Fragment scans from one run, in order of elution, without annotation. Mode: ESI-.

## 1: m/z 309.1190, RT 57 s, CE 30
220.997(1000)

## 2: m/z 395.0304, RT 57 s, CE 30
108.021(769)
109.029(551)
153.018(1000)
241.000(986)

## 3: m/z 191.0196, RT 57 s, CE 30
111.009(1000)

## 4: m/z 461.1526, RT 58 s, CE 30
119.032(1000)

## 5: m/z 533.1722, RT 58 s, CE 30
191.056(1000)

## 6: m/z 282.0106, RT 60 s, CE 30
219.983(1000)

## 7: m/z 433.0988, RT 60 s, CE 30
168.008(1000)
168.158(233)
195.429(194)

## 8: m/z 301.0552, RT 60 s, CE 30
121.029(341)
125.024(1000)
139.042(354)
149.996(850)
168.006(870)

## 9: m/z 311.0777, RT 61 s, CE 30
111.007(1000)

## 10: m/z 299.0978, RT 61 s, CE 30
126.904(1000)

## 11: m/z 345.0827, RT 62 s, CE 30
137.024(1000)

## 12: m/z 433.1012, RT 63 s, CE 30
168.005(1000)
200.710(100)

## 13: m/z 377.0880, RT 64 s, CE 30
153.017(1000)

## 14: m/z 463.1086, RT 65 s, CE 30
133.180(106)
168.006(1000)
463.113(427)

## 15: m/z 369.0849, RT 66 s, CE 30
135.045(1000)

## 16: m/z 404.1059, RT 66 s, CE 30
325.054(1000)

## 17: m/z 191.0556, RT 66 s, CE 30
111.008(1000)

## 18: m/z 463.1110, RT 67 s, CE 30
168.006(1000)
463.110(500)

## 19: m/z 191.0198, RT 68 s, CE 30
111.007(1000)

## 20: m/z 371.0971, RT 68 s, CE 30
156.013(1000)

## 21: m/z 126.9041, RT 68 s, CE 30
126.907(1000)

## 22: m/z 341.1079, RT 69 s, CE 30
135.046(704)
161.025(1000)
179.035(387)

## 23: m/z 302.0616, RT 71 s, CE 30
124.012(424)
126.028(382)
151.641(207)
169.010(1000)

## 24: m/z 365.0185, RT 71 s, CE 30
210.991(1000)

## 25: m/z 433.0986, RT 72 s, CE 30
125.025(564)
148.958(162)
168.006(1000)
433.093(385)

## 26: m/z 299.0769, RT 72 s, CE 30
137.024(1000)

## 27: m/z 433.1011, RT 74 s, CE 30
168.005(1000)

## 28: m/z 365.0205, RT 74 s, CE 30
153.020(1000)

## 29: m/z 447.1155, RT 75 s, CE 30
152.011(1000)
447.117(628)

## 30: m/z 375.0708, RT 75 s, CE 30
373.080(1000)

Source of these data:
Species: Ipomoea batatas
Acquired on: Shimadzu LCMS-9030
Preparation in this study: Leaves ground in liquid nitrogen, extracted with 80% ice-cold methanol, sonicated, centrifuged, filtered (0.22 µm). Reversed-phase C18 UHPLC, Shimadzu LCMS-9030 qTOF, negative mode.
Strain: Blesbok
Extract: 80% methanol
Method: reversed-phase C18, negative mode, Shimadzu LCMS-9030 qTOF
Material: leaves
This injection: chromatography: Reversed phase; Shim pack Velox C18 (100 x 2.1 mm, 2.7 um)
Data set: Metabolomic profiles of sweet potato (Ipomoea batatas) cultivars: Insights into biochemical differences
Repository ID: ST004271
